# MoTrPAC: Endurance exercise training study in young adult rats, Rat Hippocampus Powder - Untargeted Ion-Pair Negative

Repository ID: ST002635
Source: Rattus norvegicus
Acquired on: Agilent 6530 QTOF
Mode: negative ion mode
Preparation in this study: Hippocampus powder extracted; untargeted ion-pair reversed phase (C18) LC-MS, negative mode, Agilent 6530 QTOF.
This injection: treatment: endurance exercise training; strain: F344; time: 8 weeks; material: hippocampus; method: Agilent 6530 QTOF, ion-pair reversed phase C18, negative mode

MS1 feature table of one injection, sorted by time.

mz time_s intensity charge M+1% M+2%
1120.083 519 1.2e3 - - -
513.037 520 3.7e3 1 25 -
516.012 520 3.2e3 1 13 -
885.057 520 3.0e3 - - -
1011.311 520 2.3e3 1 51 -
822.061 520 1.7e3 - - -
879.040 520 1.3e3 - - -
690.033 520 1.2e3 - - -
920.036 520 1.0e3 - - -
560.258 521 1.4e3 - - -
614.047 521 1.3e3 - - -
600.988 521 1.2e3 - - -
767.206 521 1.1e3 - - -
611.003 521 1.0e3 - - -
617.022 521 9.8e2 - - -
970.034 522 1.8e3 1 43 -
875.203 525 1.3e3 1 32 -
306.077 526 2.1e3 - - -
528.139 526 1.6e3 - - -
506.157 528 4.4e3 - - -
59.015 528 3.3e3 - - -
130.944 528 1.5e3 - - -
116.928 529 1.6e3 - - -
124.984 529 9.8e2 - - -
463.011 531 1.3e3 - - -
115.004 534 3.8e3 - - -
462.067 534 1.6e3 1 23 -
645.334 534 1.1e3 - - -
1036.006 535 2.7e3 1 48 -
484.050 535 1.8e3 - - -
675.108 537 1.0e3 - - -
710.344 538 1.0e3 - - -
604.283 539 4.3e3 1 34 -
528.140 539 1.4e3 - - -
629.339 539 1.0e3 - - -
306.077 540 4.2e3 - - -
1002.172 540 3.3e3 - - -
962.181 540 3.1e3 1 41 -
677.091 540 2.0e3 - - -
753.085 540 1.7e3 - - -
740.086 540 1.6e3 - - -
871.174 540 1.5e3 - - -
1140.288 540 1.4e3 - - -
671.076 540 1.4e3 1 48 -
984.163 540 1.3e3 - - -
1004.173 540 1.3e3 - - -
996.176 540 1.2e3 - - -
756.052 540 1.2e3 - - -
844.359 541 2.6e3 1 45 26
974.205 541 1.9e3 - - -
1118.307 541 1.4e3 1 78 -
733.051 541 1.4e3 - - -
445.979 541 1.0e3 - - -
950.693 541 1.0e3 - - -
1090.750 542 1.2e3 2 107 -
1102.751 542 1.0e3 - - -
667.064 543 2.8e3 - - -
669.062 543 1.5e3 - - -
1101.739 543 1.3e3 2 81 -
928.213 543 1.0e3 2 98 -
652.171 544 4.6e3 1 30 18
261.073 544 3.7e3 - - -
636.128 544 2.9e3 1 37 -
802.314 544 1.6e3 - - -
948.172 544 1.4e3 1 41 -
939.702 544 1.0e3 1 89 -
275.089 545 1.9e3 - - -
601.217 545 1.7e3 - - -
731.103 545 1.6e3 - - -
661.131 545 1.2e3 - - -
773.198 546 2.3e3 1 25 24
1007.240 546 2.0e3 1 49 40
247.057 546 1.9e3 - - -
395.088 546 1.3e3 - - -
929.212 546 9.9e2 - - -
554.123 547 4.4e3 1 36 -
881.193 547 1.4e3 - - -
754.370 547 1.2e3 - - -
917.200 547 1.1e3 - - -
903.178 547 1.1e3 - - -
303.120 547 1.1e3 - - -
895.208 547 1.0e3 - - -
975.206 547 1.0e3 - - -
1029.220 548 1.3e3 1 53 -
485.102 549 3.4e3 1 23 -
1097.253 550 2.3e3 1 44 -
397.037 550 1.3e3 - - -
734.070 550 1.2e3 - - -
762.067 550 1.1e3 - - -
1119.234 550 1.1e3 - - -
117.019 551 3.2e3 - - -
279.011 551 1.9e3 - - -
1170.203 551 1.2e3 - - -
1148.219 552 1.5e3 1 69 50
564.064 552 9.9e2 - - -
1055.198 554 3.6e3 1 39 -
866.144 554 3.3e3 1 46 -
304.062 554 2.8e3 - - -
1033.217 554 2.2e3 1 49 -
1077.181 554 2.2e3 1 36 -
632.100 554 1.0e3 - - -
1062.018 555 2.8e3 - - -
966.000 555 2.2e3 - - -
865.119 555 1.8e3 - - -
557.090 555 1.7e3 - - -
768.126 555 1.5e3 - - -
421.064 555 1.4e3 - - -
654.082 555 1.1e3 - - -
882.107 556 1.2e3 - - -
415.112 556 1.1e3 - - -
824.177 557 4.9e3 1 24 -
1057.195 557 3.4e3 1 34 -
1079.178 557 2.4e3 - - -
236.024 557 2.3e3 - - -
1035.213 557 2.0e3 1 45 -
868.139 558 3.0e3 - - -
798.398 558 2.3e3 1 49 -
720.101 558 2.3e3 - - -
717.125 558 2.2e3 - - -
322.045 558 1.9e3 - - -
931.136 558 1.9e3 1 31 -
601.308 558 1.1e3 - - -
815.105 559 4.5e3 1 41 -
608.316 559 3.7e3 - - -
798.066 559 3.6e3 1 27 -
859.069 559 2.8e3 - - -
820.048 559 2.6e3 - - -
1173.374 559 2.1e3 1 84 -
59.015 559 1.9e3 - - -
648.035 559 1.3e3 - - -
795.423 559 1.3e3 1 49 -
805.078 559 1.2e3 - - -
672.007 560 4.6e3 - - -
669.033 560 2.6e3 - - -
607.345 560 2.3e3 - - -
1133.353 560 2.0e3 1 44 -
951.130 560 1.7e3 1 43 -
934.094 560 1.2e3 - - -
683.168 560 1.0e3 - - -
1175.065 561 4.8e3 1 40 -
133.015 561 3.1e3 - - -
1197.050 561 1.8e3 - - -
650.027 561 1.2e3 - - -
1054.017 562 2.6e3 - - -
1177.198 562 2.1e3 1 62 -
912.111 562 1.2e3 1 56 -
593.205 562 1.0e3 - - -
823.082 563 2.1e3 - - -
664.973 563 1.8e3 - - -
1044.098 563 1.6e3 1 45 -
810.171 563 1.5e3 1 39 -
778.048 563 1.4e3 1 40 -
953.129 564 1.9e3 - - -
827.091 564 1.7e3 1 33 -
982.090 564 1.5e3 - - -
726.035 564 1.2e3 - - -
346.056 565 3.1e3 - - -
819.071 566 3.1e3 1 38 -
994.117 566 2.7e3 1 48 25
975.110 566 1.5e3 - - -
602.043 566 1.1e3 - - -
535.038 566 5.0e3 1 17 -
1016.095 566 2.0e3 - - -
954.134 566 1.5e3 - - -
1036.316 566 1.1e3 - - -
1022.112 567 5.1e3 1 33 -
742.114 567 2.4e3 1 30 -
755.110 567 1.9e3 1 49 -
563.088 567 1.8e3 1 33 -
890.136 567 1.3e3 1 31 -
477.147 567 1.1e3 - - -
1038.084 567 1.1e3 - - -
302.100 568 4.6e3 - - -
689.360 568 2.5e3 - - -
931.160 568 2.3e3 1 47 -
499.130 568 2.3e3 - - -
580.057 568 1.7e3 - - -
284.089 568 1.2e3 - - -
521.106 569 2.8e3 - - -
1195.149 569 1.6e3 - - -
732.067 569 1.2e3 - - -
1095.044 570 4.7e3 1 35 -
759.114 570 2.0e3 1 37 -
645.095 570 1.8e3 - - -
505.061 570 1.5e3 - - -
546.105 570 1.4e3 - - -
615.083 570 1.3e3 - - -
740.115 571 1.4e3 1 42 -
976.116 571 1.3e3 1 43 -
1177.156 571 1.2e3 1 94 -
572.009 571 1.1e3 - - -
782.138 571 1.1e3 - - -
781.095 572 4.7e3 1 37 18
1028.104 572 3.5e3 - - -
1004.116 572 3.4e3 1 28 -
415.035 572 3.1e3 - - -
1000.109 572 3.0e3 1 39 -
612.065 572 2.9e3 - - -
966.065 572 1.7e3 1 42 53
688.061 572 1.7e3 - - -
